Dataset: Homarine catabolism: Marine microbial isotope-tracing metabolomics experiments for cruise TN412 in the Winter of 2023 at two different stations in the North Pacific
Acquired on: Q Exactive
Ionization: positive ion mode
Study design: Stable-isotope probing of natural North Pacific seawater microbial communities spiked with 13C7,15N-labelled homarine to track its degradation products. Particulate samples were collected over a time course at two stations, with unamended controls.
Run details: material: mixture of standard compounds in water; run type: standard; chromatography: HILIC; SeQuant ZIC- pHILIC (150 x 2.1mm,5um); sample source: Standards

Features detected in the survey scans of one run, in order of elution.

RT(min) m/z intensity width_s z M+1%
12.42 122.072 1.3e5 4 - -
12.42 101.072 1.2e5 4 - -
12.42 123.067 1.1e5 5 - -
12.42 117.066 1.0e5 5 - -
12.42 126.066 9.8e4 4 - -
12.42 138.066 7.0e4 6 - -
12.42 181.109 6.4e4 16 - -
12.42 152.082 6.3e4 14 - -
12.42 108.056 4.8e4 5 - -
12.42 128.082 4.6e4 19 - -
12.42 209.104 4.3e4 12 - -
12.42 176.093 4.1e4 6 - -
12.42 148.087 4.0e4 6 - -
12.42 120.056 3.4e4 5 - -
12.42 96.056 2.9e4 6 - -
12.44 102.055 1.8e5 11 - -
12.44 171.077 1.0e5 10 - -
12.44 235.129 9.9e4 11 - -
12.44 275.049 3.4e4 7 - -
12.45 60.058 5.0e4 19 - -
12.45 69.045 2.9e4 16 - -
12.45 269.045 2.8e4 7 - -
12.45 114.128 2.7e4 27 - -
12.47 342.010 3.5e4 10 - -
12.49 121.958 3.7e4 113 - -
12.49 183.161 3.2e4 31 - -
12.49 308.991 3.0e4 46 - -
12.50 112.051 4.5e4 6 - -
12.50 258.040 3.9e4 9 - -
12.53 232.991 4.5e4 8 - -
12.53 136.007 4.1e4 8 - -
12.55 217.013 1.5e5 11 - -
12.55 246.058 2.8e4 12 - -
12.56 298.019 5.8e4 10 - -
12.56 83.038 4.4e4 13 - -
12.56 123.011 4.0e4 11 - -
12.56 272.970 3.9e4 46 - -
12.56 238.995 3.6e4 10 - -
12.56 437.997 2.6e4 19 - -
12.58 260.038 3.2e4 10 - -
12.58 248.170 2.7e4 23 - -
12.59 95.050 9.5e4 16 - -
12.59 302.051 3.8e4 14 - -
12.59 162.020 3.4e4 12 - -
12.59 234.185 3.3e4 14 - -
12.59 202.000 3.0e4 10 - -
12.61 219.011 3.9e4 12 - -
12.61 277.002 3.0e4 13 - -
12.61 352.980 2.9e4 34 - -
12.61 415.982 2.8e4 12 - -
12.62 244.060 9.5e4 14 - -
12.62 221.044 3.7e4 7 - -
12.64 203.034 1.2e5 15 - -
12.64 95.050 1.1e5 4 - -
12.64 94.546 1.0e5 22 - -
12.70 116.017 3.3e4 28 - -
12.73 91.055 1.2e5 352 - -
12.73 95.019 3.2e4 47 - -
12.76 306.079 3.9e4 10 - -
12.76 290.269 3.0e4 37 - -
12.76 322.056 2.6e4 11 - -
12.78 225.072 2.3e5 10 1 15
12.78 116.071 2.0e5 10 - -
12.78 101.026 1.3e5 74 - -
12.78 241.050 5.4e4 8 - -
12.78 123.007 3.4e4 54 - -
12.78 184.057 3.2e4 8 - -
12.78 134.999 2.8e4 34 - -
12.78 172.946 2.7e4 11 - -
12.80 94.546 1.0e5 8 - -
12.80 247.054 4.6e4 9 - -
12.80 135.102 3.8e4 15 - -
12.81 664.117 1.6e5 14 1 32
12.81 212.939 4.6e4 11 - -
12.81 60.058 4.4e4 8 - -
12.81 176.026 3.2e4 34 - -
12.81 343.547 2.9e4 14 - -
12.83 137.082 2.3e5 4 - -
12.83 140.082 2.1e5 4 - -
12.83 123.067 1.9e5 5 - -
12.83 126.066 1.9e5 5 - -
12.83 143.082 1.7e5 5 - -
12.83 132.102 1.6e5 4 - -
12.83 122.072 1.6e5 4 - -
12.83 85.077 1.3e5 4 - -
12.83 117.066 1.2e5 4 - -
12.83 99.067 1.2e5 6 - -
12.83 87.092 1.1e5 8 - -
12.83 95.050 1.0e5 9 - -
12.83 149.082 9.3e4 6 - -
12.83 114.067 9.0e4 8 - -
12.83 146.118 8.4e4 5 - -
12.83 138.066 8.4e4 6 - -
12.83 156.077 8.0e4 3 - -
12.83 128.082 7.4e4 5 - -
12.83 165.114 7.1e4 6 - -
12.83 111.092 6.9e4 5 - -
12.83 138.055 6.7e4 6 - -
12.83 166.098 5.1e4 7 - -
12.83 77.039 4.3e4 31 - -
12.83 117.103 3.0e4 9 - -
12.83 122.097 2.9e4 80 - -
12.83 157.097 2.8e4 6 - -
12.83 226.180 2.8e4 60 - -
12.83 163.033 2.5e4 9 - -
12.84 332.562 1.2e5 14 2 34
12.84 83.536 5.7e4 48 - -
12.84 179.997 4.3e4 45 - -
12.84 245.096 3.1e4 116 - -
12.84 254.999 2.8e4 40 - -
12.86 141.005 6.6e4 38 - -
12.87 102.092 1.5e5 98 - -
12.87 191.957 3.1e4 44 - -
12.89 240.022 1.1e5 135 - -
12.89 501.914 2.9e4 38 - -
12.89 397.972 2.4e4 14 - -
12.90 248.026 4.3e4 8 - -
12.92 214.972 3.2e4 12 - -
12.92 130.086 2.6e4 22 - -
12.92 383.218 2.6e4 15 - -
12.94 136.022 8.5e4 312 - -
12.94 241.004 2.7e4 17 - -
12.94 111.805 2.5e4 41 - -
12.94 279.002 2.4e4 9 - -
12.94 197.995 2.4e4 49 - -
12.95 100.051 2.3e5 6 - -
12.95 109.076 2.3e5 6 - -
12.95 89.072 2.3e5 4 - -
12.95 100.040 2.2e5 5 - -
12.95 103.087 2.0e5 5 - -
12.95 142.061 1.9e5 4 - -
12.95 173.082 1.6e5 4 - -
12.95 207.124 1.5e5 4 - -
12.95 195.088 1.5e5 7 - -
12.95 227.114 1.4e5 5 - -
12.95 129.066 1.3e5 7 - -
12.95 234.135 1.3e5 6 - -
12.95 236.114 1.3e5 6 - -
12.95 81.045 1.2e5 4 - -
12.95 130.050 1.2e5 4 - -
12.95 87.056 1.1e5 4 - -
12.95 221.114 1.1e5 6 - -
12.95 233.114 1.0e5 4 - -
12.95 141.114 1.0e5 6 - -
12.95 119.090 9.1e4 4 - -
12.95 105.070 8.2e4 4 - -
12.95 60.058 7.5e4 10 - -
12.95 103.051 7.2e4 7 - -
12.95 111.067 6.7e4 8 - -
12.95 129.077 5.3e4 5 - -
12.95 137.984 5.2e4 6 - -
12.95 152.047 4.4e4 96 - -
12.95 73.533 4.4e4 55 - -
12.95 115.051 4.3e4 16 - -
12.95 139.050 3.8e4 6 - -
12.95 114.128 3.5e4 21 - -
12.95 261.034 3.5e4 7 - -
12.97 198.038 1.8e5 8 - -
12.97 255.029 3.6e4 8 - -
12.98 239.051 1.4e5 10 - -
12.98 199.181 3.0e4 82 - -
12.98 102.128 2.8e4 45 - -
13.00 113.110 7.7e4 5 - -
13.00 60.058 4.9e4 7 - -
13.00 112.175 2.7e4 6 - -
13.00 263.099 2.6e4 6 - -
13.01 406.120 1.2e5 14 1 22
13.01 126.041 8.2e4 138 - -
13.01 325.113 3.7e4 9 - -
13.01 223.097 3.6e4 14 - -
13.01 143.055 3.2e4 44 - -
13.03 560.079 1.6e5 10 - -
13.03 511.064 3.0e4 8 - -
13.03 405.086 2.7e4 7 - -
13.03 324.077 2.5e4 29 - -
13.05 365.106 1.1e5 11 - -
13.05 168.044 6.6e4 43 - -
13.05 259.008 2.8e4 25 - -
13.06 101.026 1.2e5 10 - -
13.06 422.097 3.4e4 11 - -
13.06 383.104 3.2e4 9 - -
13.06 334.090 2.9e4 8 - -
13.06 131.118 2.6e4 23 - -
13.06 353.936 2.5e4 8 - -
13.06 218.003 2.4e4 20 - -
13.08 215.089 3.7e4 6 - -
13.08 67.042 2.6e4 18 - -
13.09 194.030 3.8e4 8 - -
13.11 235.057 6.1e4 7 - -
13.12 118.035 1.1e5 43 - -
13.12 234.023 3.4e4 4 - -
13.12 101.028 3.0e4 19 - -
13.12 212.041 2.6e4 8 - -
13.14 236.017 7.9e4 14 - -
13.14 191.067 4.8e4 9 - -
13.14 242.042 2.4e4 6 - -
13.15 275.036 4.3e4 10 - -
13.15 277.044 4.2e4 11 - -
13.17 140.011 4.9e4 16 - -
13.17 229.950 2.5e4 12 - -
13.18 110.072 2.1e5 4 - -
13.18 97.077 2.1e5 4 - -
13.18 137.082 1.7e5 5 - -
13.18 123.067 1.6e5 5 - -
13.18 122.072 1.6e5 4 - -
13.18 140.082 1.5e5 5 - -
13.18 126.066 1.2e5 4 - -
13.18 132.102 8.3e4 6 - -
13.18 112.051 7.8e4 4 - -
13.18 150.078 7.6e4 5 - -
13.18 156.077 4.3e4 5 - -
13.18 100.051 3.6e4 6 - -
13.18 87.092 3.2e4 20 - -
13.18 96.056 3.0e4 27 - -
13.18 111.092 2.8e4 10 - -
13.20 352.981 3.2e4 12 - -
13.22 113.110 9.0e4 15 - -
13.22 105.070 2.6e4 19 - -
13.22 319.115 2.6e4 34 - -
13.23 630.058 1.1e5 12 1 35
13.23 118.035 1.1e5 7 - -
13.23 96.045 4.9e4 11 - -
13.23 626.119 3.3e4 12 - -
13.26 138.055 8.9e4 12 - -
13.26 186.076 4.3e4 7 - -
13.28 609.093 1.0e5 13 1 27
13.28 107.061 1.0e5 12 - -
13.28 256.166 3.4e4 12 - -
13.28 304.994 2.8e4 13 - -
13.28 405.009 2.6e4 7 - -
13.29 117.045 2.1e5 14 - -
13.29 625.116 1.4e5 13 - -
13.29 135.055 1.1e5 14 - -
13.29 95.050 1.1e5 5 - -
13.29 204.087 1.1e5 10 - -
13.29 150.019 5.3e4 14 - -
13.29 216.095 4.6e4 4 - -
13.29 313.992 2.6e4 10 - -
13.29 646.036 2.6e4 10 - -
13.31 112.040 2.4e5 14 - -
13.31 140.034 1.9e5 13 - -
13.31 185.056 6.1e4 15 - -
13.31 213.087 6.0e4 9 - -
13.31 98.995 5.4e4 202 - -
13.31 632.059 3.2e4 11 - -
13.31 190.011 3.1e4 9 - -
13.32 122.024 1.6e5 14 - -
13.32 247.003 1.4e5 13 1 14
13.32 125.020 6.6e4 73 - -
13.32 311.996 5.9e4 13 - -
13.32 265.013 5.7e4 11 - -
13.32 223.987 4.9e4 52 - -
13.32 169.026 4.2e4 17 - -
13.32 90.034 2.6e4 6 - -
13.32 315.991 2.5e4 11 - -
13.34 288.029 1.8e5 13 1 22
13.34 94.546 1.2e5 35 - -
13.34 66.035 2.6e4 10 - -
13.35 254.990 3.6e4 10 - -
13.35 150.027 2.7e4 108 - -
13.37 274.034 1.2e5 10 - -
13.37 102.034 9.8e4 122 - -
13.37 187.038 5.5e4 10 - -
13.37 270.969 4.5e4 11 - -
13.37 358.004 4.4e4 10 - -
13.37 162.985 2.6e4 58 - -
13.37 312.981 2.6e4 10 - -
13.38 234.002 5.7e4 11 - -
13.38 171.005 5.6e4 9 - -
13.38 248.985 4.9e4 9 - -
13.38 60.058 4.3e4 13 - -
13.38 314.014 4.0e4 11 - -
13.38 105.996 3.8e4 6 - -
13.38 275.028 3.7e4 8 - -
13.38 203.007 3.6e4 5 - -
13.38 304.249 3.3e4 65 - -
13.38 329.992 3.0e4 6 - -
13.40 233.008 1.1e5 10 - -
13.43 95.050 9.2e4 4 - -
13.45 86.061 9.6e4 16 - -
13.45 114.559 2.8e4 6 - -
13.46 101.985 6.4e4 142 - -
13.46 112.051 3.5e4 8 - -
13.46 193.134 2.7e4 39 - -
13.48 198.009 4.8e4 8 - -
13.48 313.176 2.9e4 49 - -
13.49 88.076 2.3e5 9 - -
13.49 180.045 1.1e5 260 - -
13.49 302.066 2.8e4 14 - -
13.51 239.070 2.0e5 13 - -
13.51 242.020 3.8e4 78 - -
13.51 213.973 3.1e4 32 - -
13.52 164.136 2.5e4 19 - -
13.54 216.095 5.1e4 41 - -
13.54 83.039 4.6e4 10 - -
13.54 143.011 4.1e4 36 - -
13.54 290.269 2.9e4 65 - -
13.54 340.348 2.4e4 37 - -
13.55 206.934 2.8e4 19 - -
13.55 122.547 2.6e4 10 - -
13.57 437.997 3.2e4 18 - -
13.57 87.092 2.6e4 6 - -
13.57 89.060 2.5e4 50 - -
13.58 95.050 1.2e5 23 - -
13.58 126.041 9.2e4 40 - -
13.58 349.055 3.9e4 20 - -
13.58 241.004 3.1e4 83 - -
13.58 247.961 3.1e4 35 - -
13.58 352.981 2.8e4 18 - -
13.58 104.908 2.6e4 6 - -
13.60 130.159 2.8e4 160 - -
13.60 185.026 2.8e4 14 - -
13.60 126.092 2.7e4 35 - -
13.60 115.123 2.6e4 49 - -
13.63 60.058 4.4e4 15 - -
13.63 229.950 2.7e4 26 - -
13.63 129.077 2.5e4 13 - -
13.65 286.071 6.4e4 14 - -
13.65 278.994 3.6e4 18 - -
13.65 171.138 2.6e4 33 - -
13.65 259.009 2.5e4 69 - -
13.66 88.022 4.2e4 13 - -
13.66 354.051 2.5e4 20 - -
13.68 134.027 2.7e4 10 - -
13.69 101.028 3.6e4 13 - -
13.69 84.064 3.0e4 54 - -
13.72 113.110 8.5e4 19 - -
13.72 112.051 3.2e4 20 - -
13.72 98.978 2.7e4 28 - -
13.76 97.029 1.7e5 10 - -
13.76 213.016 4.1e4 14 - -
13.77 248.053 2.8e4 14 - -
13.79 470.003 2.5e4 6 - -
13.80 64.017 2.9e4 51 - -
13.82 278.064 8.4e4 12 - -
13.82 116.011 3.8e4 12 - -
13.82 91.030 3.0e4 6 - -
13.82 118.123 2.7e4 110 - -
13.83 113.110 6.5e4 5 - -
13.85 102.022 1.8e5 147 - -
13.85 324.033 7.8e4 9 - -
13.85 100.113 6.0e4 92 - -
13.85 77.039 5.9e4 43 - -
13.85 165.051 3.2e4 92 - -
13.85 101.028 2.6e4 12 - -
13.86 94.546 1.3e5 12 - -
13.86 261.037 1.1e5 12 - -
13.88 95.050 1.1e5 6 - -
13.88 308.029 1.0e5 19 - -
13.88 450.006 4.3e4 17 - -
13.89 113.109 6.9e4 6 - -
13.89 167.047 6.4e4 49 - -
13.89 93.041 3.3e4 70 - -
13.89 324.006 3.1e4 8 - -
13.91 428.037 1.0e5 19 - -
13.91 491.033 7.4e4 17 1 27
13.91 468.017 4.0e4 21 - -
13.93 60.058 4.5e4 16 - -
13.94 309.031 2.9e4 16 - -
13.96 143.030 9.4e4 109 - -
13.96 501.914 3.6e4 59 - -
13.96 101.028 2.5e4 6 - -
13.99 73.077 2.0e5 4 - -
13.99 498.951 3.3e4 15 - -
13.99 221.024 3.2e4 47 - -
13.99 69.045 3.0e4 8 - -
14.00 113.109 6.7e4 4 - -
14.00 199.006 5.7e4 131 - -
14.00 125.108 3.5e4 26 - -
14.00 120.033 2.4e4 33 - -
14.02 253.965 3.8e4 53 - -
14.02 142.086 3.1e4 50 - -
14.03 182.031 2.2e5 735 - -
14.03 60.058 3.6e4 5 - -
14.03 138.028 2.8e4 66 - -
14.05 121.958 2.6e4 80 - -
14.06 95.050 1.2e5 9 - -
14.06 113.109 6.2e4 7 - -
14.06 105.070 3.2e4 65 - -
14.08 140.021 7.0e4 324 - -
14.08 188.924 5.0e4 67 - -
14.08 308.991 3.9e4 19 - -
14.08 218.003 3.2e4 71 - -
14.11 81.045 5.2e4 88 - -
14.13 99.532 6.6e4 34 - -
14.13 60.058 4.0e4 8 - -
14.13 91.030 3.8e4 21 - -
14.16 101.028 3.2e4 24 - -
14.16 214.972 3.1e4 45 - -
14.17 113.109 7.1e4 11 - -
14.19 165.071 1.3e5 294 - -
14.19 611.013 2.6e4 10 - -
14.19 353.936 2.6e4 69 - -
14.22 97.077 2.2e5 4 - -
14.22 110.072 1.6e5 6 - -
14.22 101.071 1.5e5 4 - -
14.22 126.066 1.4e5 4 - -
14.22 140.082 1.4e5 4 - -
14.22 137.082 1.3e5 4 - -
14.22 123.067 1.2e5 4 - -
